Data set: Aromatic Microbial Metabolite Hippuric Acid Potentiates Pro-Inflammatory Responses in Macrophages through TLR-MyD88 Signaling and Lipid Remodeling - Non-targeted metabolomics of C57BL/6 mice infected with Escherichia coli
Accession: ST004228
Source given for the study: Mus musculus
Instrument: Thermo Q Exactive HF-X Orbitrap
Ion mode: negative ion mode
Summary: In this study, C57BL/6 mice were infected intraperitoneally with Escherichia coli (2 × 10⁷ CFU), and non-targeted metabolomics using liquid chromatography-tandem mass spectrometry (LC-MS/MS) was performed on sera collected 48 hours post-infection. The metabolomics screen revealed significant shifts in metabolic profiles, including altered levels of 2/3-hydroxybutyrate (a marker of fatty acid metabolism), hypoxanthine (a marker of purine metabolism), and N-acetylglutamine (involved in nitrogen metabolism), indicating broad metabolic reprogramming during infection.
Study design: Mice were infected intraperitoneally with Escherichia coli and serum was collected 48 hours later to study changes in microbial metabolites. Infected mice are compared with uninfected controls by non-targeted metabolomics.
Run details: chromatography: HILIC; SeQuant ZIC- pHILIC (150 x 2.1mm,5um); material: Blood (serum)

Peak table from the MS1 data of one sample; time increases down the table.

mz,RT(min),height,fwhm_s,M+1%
129.0920,13.38,2.5e6,7,-
78.9590,13.38,1.6e6,10,-
436.8840,13.38,1.5e5,156,-
93.0345,13.39,5.3e6,5,-
84.0090,13.39,3.0e6,6,-
350.9084,13.39,2.3e5,30,-
274.8732,13.39,1.4e5,76,-
174.9601,13.41,5.8e5,9,-
93.0345,13.47,5.3e6,5,-
84.0091,13.47,2.7e6,5,-
157.1233,13.49,5.3e6,9,-
649.8042,13.49,1.2e5,37,-
129.0920,13.51,2.5e6,10,-
101.0607,13.53,5.2e6,18,-
93.0345,13.53,5.2e6,8,-
350.9333,13.53,2.6e5,62,-
572.8128,13.53,2.6e5,220,-
174.9757,13.58,2.3e5,12,-
724.8168,13.58,9.2e4,21,-
350.9089,13.60,1.9e5,15,-
89.0244,13.62,1.0e6,31,-
153.1124,13.62,1.9e5,12,-
96.9696,13.64,1.6e6,14,-
157.1233,13.68,5.5e6,9,-
87.0451,13.68,3.9e6,69,-
73.0295,13.68,2.6e6,8,-
174.9640,13.68,2.7e5,10,-
103.0400,13.68,1.8e5,300,-
101.0608,13.70,5.1e6,9,-
239.0598,13.70,1.1e5,54,-
274.8908,13.70,1.1e5,15,-
94.9816,13.70,1.0e5,8,-
386.0446,13.70,1.0e5,113,-
171.1393,13.71,1.7e6,6,-
96.9696,13.71,1.5e6,6,-
814.7784,13.71,1.0e5,25,-
78.9590,13.77,1.6e6,40,-
174.9522,13.77,9.8e5,35,-
121.0294,13.79,4.7e6,3,-
84.0091,13.79,2.9e6,27,-
294.8902,13.79,1.8e5,50,-
115.0764,13.81,5.0e6,34,-
129.0921,13.81,2.7e6,20,-
414.8591,13.81,2.7e5,94,-
434.8331,13.81,2.2e5,93,-
452.8439,13.81,1.8e5,32,-
813.7964,13.81,1.7e5,7,-
568.8413,13.81,1.1e5,54,-
648.8221,13.81,1.1e5,23,-
143.1077,13.83,5.3e6,24,-
101.0608,13.83,5.0e6,8,-
219.1755,13.83,4.9e6,38,-
121.0294,13.83,4.5e6,17,-
171.1391,13.83,2.0e6,41,-
78.9585,13.83,2.1e5,20,-
470.8543,13.83,1.2e5,70,-
93.0346,13.85,5.4e6,6,-
350.9079,13.85,2.0e5,44,-
350.9326,13.87,2.0e5,33,-
169.1234,13.87,1.3e5,123,-
73.0295,13.88,2.6e6,16,-
174.9753,13.88,2.3e5,29,-
588.7990,13.88,1.0e5,14,-
93.0345,13.90,5.1e6,5,-
101.0607,13.90,5.1e6,9,-
129.0920,13.90,2.7e6,14,-
212.0751,13.90,9.3e4,23,-
86.9747,13.92,2.1e6,20,-
549.8483,13.98,2.1e5,51,-
174.9700,13.98,1.6e5,30,-
143.1077,14.00,4.8e6,11,-
219.1755,14.00,4.7e6,34,-
183.1126,14.00,1.3e6,8,-
93.0013,14.00,1.0e6,212,-
157.1233,14.02,5.3e6,11,-
196.9386,14.02,1.7e6,67,-
889.8047,14.02,9.6e4,16,-
84.0091,14.05,2.6e6,10,-
174.9379,14.05,2.6e5,41,-
281.2488,14.05,9.9e4,5,-
174.9368,14.07,1.6e5,11,-
711.0058,14.07,1.4e5,16,-
183.1126,14.09,1.6e6,10,-
138.0933,14.09,2.0e5,15,-
116.9285,14.11,1.6e6,53,-
89.0244,14.11,1.1e6,30,-
156.9423,14.11,2.0e5,27,-
156.9498,14.13,1.6e5,34,-
125.0607,14.13,1.0e5,15,-
84.0091,14.15,2.7e6,28,-
96.9696,14.15,1.4e6,15,-
94.9903,14.15,5.4e5,28,-
736.8035,14.15,1.2e5,18,-
93.0345,14.17,5.5e6,9,-
129.0920,14.17,2.5e6,8,-
87.7321,14.17,2.2e5,98,-
535.0410,14.17,1.3e5,14,-
143.1077,14.19,4.9e6,5,-
86.9748,14.19,2.0e6,7,-
274.8908,14.19,1.0e5,41,-
174.9699,14.20,1.2e5,16,-
86.9747,14.24,2.1e6,15,-
115.0400,14.24,8.7e5,550,-
118.9181,14.24,2.8e5,148,-
295.0208,14.24,1.9e5,11,-
121.0295,14.26,4.2e6,10,-
128.0352,14.26,1.8e5,32,-
129.0921,14.28,2.5e6,14,-
174.9430,14.28,1.4e5,16,-
174.9700,14.30,1.4e5,18,-
91.0229,14.30,1.2e5,8,-
143.1077,14.32,4.9e6,8,-
78.9590,14.32,1.4e6,7,-
350.9332,14.32,2.0e5,27,-
236.1738,14.32,1.7e5,107,-
145.1234,14.32,1.1e5,27,-
237.0038,14.32,9.4e4,71,-
824.7850,14.34,1.2e5,17,-
538.8577,14.34,1.2e5,18,-
350.9034,14.35,9.3e4,9,-
101.0608,14.37,4.8e6,6,-
121.0294,14.37,4.4e6,20,-
78.9591,14.37,1.4e6,11,-
174.9524,14.37,6.9e5,25,-
183.1026,14.37,1.0e5,101,-
93.0346,14.39,5.3e6,14,-
93.0013,14.39,1.0e6,28,-
428.8225,14.41,1.0e5,28,-
96.9697,14.43,1.4e6,11,-
89.0244,14.43,1.0e6,14,-
171.1392,14.45,2.0e6,15,-
140.9612,14.45,7.1e5,17,-
174.9756,14.49,2.1e5,9,-
86.9747,14.51,1.9e6,12,-
388.8767,14.51,1.5e5,129,-
116.9285,14.52,1.7e6,15,-
350.9082,14.52,1.9e5,16,-
638.8132,14.52,1.2e5,18,-
330.9115,14.54,2.7e5,145,-
274.8732,14.54,1.4e5,14,-
93.0346,14.56,5.5e6,14,-
121.0295,14.56,4.4e6,6,-
350.9331,14.56,2.0e5,29,-
129.0921,14.58,2.5e6,16,-
73.0295,14.58,2.3e6,9,-
174.9480,14.60,1.9e5,9,-
78.9591,14.64,1.5e6,14,-
96.9697,14.64,1.3e6,10,-
115.0764,14.66,4.7e6,23,-
121.0294,14.66,4.3e6,10,-
171.1391,14.66,2.0e6,64,-
163.0735,14.66,1.3e5,76,-
235.9231,14.66,1.3e5,79,-
93.0346,14.68,5.1e6,10,-
86.9747,14.69,1.9e6,3,-
174.9524,14.69,6.7e5,15,-
212.9126,14.69,2.1e5,185,-
174.9529,14.71,5.4e5,9,-
174.9700,14.73,1.5e5,17,-
93.0345,14.77,5.3e6,19,-
129.0921,14.77,2.6e6,7,-
274.8910,14.77,1.1e5,26,-
87.0452,14.79,3.4e6,8,-
78.9591,14.79,1.4e6,26,-
212.0752,14.79,9.4e4,27,-
116.9285,14.81,1.5e6,5,-
96.9696,14.83,1.4e6,45,-
174.9521,14.83,7.3e5,14,-
74.9907,14.83,3.4e5,159,-
174.9753,14.83,2.2e5,25,-
274.8734,14.83,1.4e5,28,-
101.0608,14.84,4.9e6,29,-
219.1755,14.84,4.6e6,158,-
129.0921,14.84,2.5e6,9,-
115.0764,14.86,4.8e6,14,-
73.0295,14.86,2.7e6,31,-
174.9650,14.86,1.1e5,16,-
343.8209,14.86,1.0e5,16,-
143.1077,14.88,5.0e6,37,-
350.9079,14.88,1.9e5,17,-
564.8307,14.90,1.8e5,61,-
89.0244,14.92,1.0e6,32,-
78.9585,14.92,1.6e5,9,-
178.0509,14.92,1.2e5,103,-
93.0013,14.96,1.1e6,18,-
116.9285,14.98,1.6e6,21,-
174.9768,14.98,1.3e5,8,-
93.0346,15.00,5.1e6,6,-
281.2485,15.00,4.0e5,10,-
129.0921,15.03,2.5e6,14,-
196.9387,15.03,1.8e6,35,-
174.9530,15.03,5.8e5,11,-
406.8405,15.03,3.5e5,202,-
714.8233,15.03,9.5e4,20,-
84.0091,15.05,2.6e6,15,-
176.9608,15.09,1.0e6,77,-
274.8732,15.09,1.0e5,8,-
157.1233,15.11,5.3e6,17,-
143.1077,15.11,4.7e6,11,-
350.9330,15.11,1.8e5,25,-
86.9747,15.13,2.0e6,9,-
101.0607,15.15,5.0e6,60,-
174.9612,15.15,6.1e5,28,-
143.1077,15.18,4.9e6,5,-
87.0451,15.18,3.9e6,28,-
129.0920,15.20,2.5e6,5,-
156.9499,15.20,1.9e5,11,-
350.9325,15.20,1.8e5,20,-
94.9806,15.26,5.4e6,11,-
129.0920,15.26,2.4e6,6,-
78.9590,15.26,1.4e6,9,-
249.1497,15.26,1.8e5,80,-
115.0764,15.32,4.7e6,9,-
121.0294,15.32,4.4e6,21,-
196.9386,15.32,2.0e6,28,-
89.0244,15.32,1.0e6,15,-
174.9750,15.32,2.1e5,20,-
274.8909,15.32,1.2e5,20,-
116.9285,15.33,1.8e6,26,-
91.9314,15.33,1.1e5,25,-
637.8314,15.37,1.9e5,40,-
350.9079,15.39,1.7e5,16,-
408.8361,15.41,1.5e5,23,-
174.9521,15.43,5.9e5,20,-
89.0244,15.45,1.1e6,14,-
93.0013,15.45,1.1e6,37,-
461.8667,15.45,1.3e5,16,-
274.8732,15.45,1.3e5,31,-
87.0451,15.47,3.7e6,11,-
131.0349,15.47,1.2e5,6,-
335.8489,15.49,1.1e5,36,-
174.9524,15.50,5.7e5,31,-
216.9253,15.50,4.0e5,193,-
174.9383,15.50,2.4e5,64,-
350.9087,15.50,1.7e5,23,-
374.8786,15.52,6.2e5,192,-
90.9713,15.52,4.5e5,201,-
230.9142,15.52,2.6e5,180,-
174.9389,15.52,1.7e5,12,-
570.8364,15.52,1.3e5,41,-
157.1233,15.54,5.4e6,12,-
548.8546,15.54,4.0e5,218,-
430.8366,15.54,1.2e5,32,-
550.8432,15.56,2.2e5,59,-
350.9335,15.56,1.9e5,21,-
74.9938,15.56,1.6e5,43,-
638.8147,15.56,1.4e5,10,-
334.8489,15.58,6.0e5,214,-
388.8679,15.58,2.4e5,204,-
312.9010,15.58,1.9e5,165,-
90.9335,15.58,1.7e5,129,-
121.0295,15.60,4.2e6,12,-
87.0451,15.60,3.4e6,19,-
96.9697,15.60,1.2e6,10,-
134.9233,15.60,1.4e5,85,-
129.0921,15.62,2.4e6,7,-
174.9612,15.62,5.5e5,18,-
174.9654,15.62,1.2e5,34,-
274.8911,15.62,1.0e5,10,-
93.0346,15.64,5.2e6,19,-
143.1077,15.64,4.8e6,19,-
84.0091,15.64,2.5e6,19,-
900.7955,15.64,1.1e5,10,-
174.9628,15.67,2.6e5,34,-
648.8221,15.67,1.4e5,7,-
560.8398,15.67,1.2e5,7,-
548.8671,15.69,1.7e6,261,5
89.0244,15.69,9.6e5,50,-
234.9359,15.69,6.3e5,233,-
174.9531,15.69,5.7e5,12,-
352.8594,15.69,4.7e5,175,-
394.8730,15.69,2.5e5,21,32
572.8249,15.69,1.5e5,12,-
174.9703,15.69,1.4e5,25,-
372.9027,15.71,2.8e6,48,2
84.0091,15.71,2.6e6,38,-
570.8493,15.71,1.0e6,8,-
94.9930,15.71,2.5e5,37,-
746.8156,15.71,2.3e5,7,-
396.8607,15.71,1.3e5,16,-
594.7950,15.71,1.2e5,7,-
274.9161,15.71,1.2e5,7,-
659.8133,15.71,9.7e4,6,-
234.9235,15.73,2.2e6,239,-
768.7970,15.73,1.6e5,7,-
436.8409,15.73,1.5e5,8,-
416.8545,15.73,1.2e5,9,-
194.9059,15.75,2.2e6,113,-
394.8847,15.75,1.8e6,8,-
592.8316,15.75,8.0e5,7,-
195.9058,15.75,3.1e5,64,-
790.7787,15.75,9.4e4,5,-
306.9027,15.75,9.3e4,7,-
416.8669,15.77,2.1e6,7,-
86.9747,15.77,1.7e6,11,-
614.8134,15.77,5.8e5,6,-
516.8263,15.77,1.5e5,5,-
318.8811,15.77,1.2e5,3,-
328.8787,15.77,1.1e5,5,-
157.1234,15.79,4.7e6,6,-
121.0294,15.79,4.0e6,16,-
129.0921,15.79,2.3e6,11,-
162.9601,15.79,1.6e6,3,-
438.8489,15.79,1.1e6,7,-
460.8310,15.79,9.1e5,6,-
78.9588,15.79,8.0e5,6,-
636.7957,15.79,6.4e5,6,-
427.8580,15.79,4.3e5,5,-
478.8412,15.79,2.4e5,8,-
328.8847,15.79,2.1e5,5,-
570.7953,15.79,2.0e5,5,-
537.8225,15.79,1.8e5,5,-
548.8136,15.79,1.7e5,5,-
350.8667,15.79,1.7e5,6,-
317.8938,15.79,1.5e5,6,-
559.8039,15.79,1.5e5,6,-
329.8726,15.79,1.2e5,5,-
369.8594,15.79,1.1e5,6,-
188.9394,15.81,1.8e6,5,-
392.8581,15.81,4.6e5,6,-
403.8488,15.81,3.2e5,6,-
291.8993,15.81,3.1e5,5,-
680.7598,15.81,2.8e5,6,-
500.8235,15.81,2.8e5,7,-
535.7954,15.81,2.8e5,6,-
471.8219,15.81,2.6e5,5,-
359.8721,15.81,2.6e5,6,-
544.8135,15.81,2.3e5,7,-
482.8130,15.81,2.3e5,5,-
524.8046,15.81,2.0e5,6,-
412.8545,15.81,1.8e5,5,-
339.8757,15.81,1.4e5,6,-
672.7608,15.81,1.2e5,7,-
282.8938,15.81,1.2e5,7,-
335.8699,15.81,9.2e4,5,-
162.9601,15.82,5.4e6,3,-
228.9319,15.82,3.9e6,5,-
116.9285,15.82,2.5e6,15,-
399.8491,15.82,1.1e6,7,-
346.8670,15.82,1.1e6,6,-
335.8761,15.82,5.1e5,7,-
467.8221,15.82,4.4e5,7,-
414.8401,15.82,4.2e5,6,-
531.7954,15.82,4.0e5,6,-
478.8130,15.82,3.7e5,6,-
566.7954,15.82,3.6e5,6,-
366.8633,15.82,3.5e5,6,-
456.8313,15.82,3.4e5,7,-
520.8044,15.82,3.2e5,6,-
546.7865,15.82,2.0e5,5,-
573.7871,15.82,1.9e5,5,-
377.8670,15.82,1.9e5,8,-
588.7777,15.82,1.8e5,7,-
603.7680,15.82,1.7e5,5,-
302.8900,15.82,1.3e5,6,-
657.7561,15.82,1.3e5,5,-
606.7879,15.82,1.2e5,6,-
408.8551,15.82,9.3e4,6,-
122.9675,15.84,4.1e6,5,-
452.8315,15.84,9.6e5,7,-
78.9590,15.84,8.6e5,7,-
419.8455,15.84,7.2e5,7,-
388.8583,15.84,7.1e5,6,-
472.8276,15.84,6.5e5,8,-
505.8136,15.84,6.5e5,8,-
584.7777,15.84,3.6e5,7,-
637.7606,15.84,2.7e5,6,-
604.7748,15.84,2.3e5,5,-
551.7918,15.84,1.8e5,5,-
690.7426,15.84,1.5e5,5,-
441.8407,15.84,1.3e5,8,-
329.8844,15.84,1.2e5,5,-
192.9114,15.84,1.1e5,23,-
610.7590,15.84,9.2e4,5,-
558.7961,15.86,8.2e5,9,-
525.8100,15.86,7.2e5,7,-
664.7613,15.86,6.0e5,8,-
611.7785,15.86,4.6e5,7,-
631.7747,15.86,4.4e5,7,-
600.7878,15.86,3.4e5,7,-
578.7922,15.86,3.3e5,6,-
684.7568,15.86,2.6e5,7,-
172.9579,15.86,2.4e5,14,-
117.9286,15.86,2.2e5,77,-
272.8833,15.86,1.7e5,6,-
737.7395,15.86,1.6e5,8,-
743.7266,15.86,1.3e5,5,-
590.1274,15.86,1.3e5,11,-
646.7602,15.86,1.3e5,5,-
427.3511,15.86,1.3e5,7,80
700.0824,15.86,1.2e5,7,-
735.4038,15.86,1.1e5,6,-
706.7514,15.86,1.1e5,6,-
140.9781,15.88,2.6e6,5,-
218.9206,15.88,2.6e6,10,-
552.8108,15.88,6.6e5,27,-
658.7759,15.88,6.4e5,25,-
770.7258,15.88,3.2e5,5,-
797.7267,15.88,3.1e5,10,-
717.7437,15.88,2.9e5,8,-
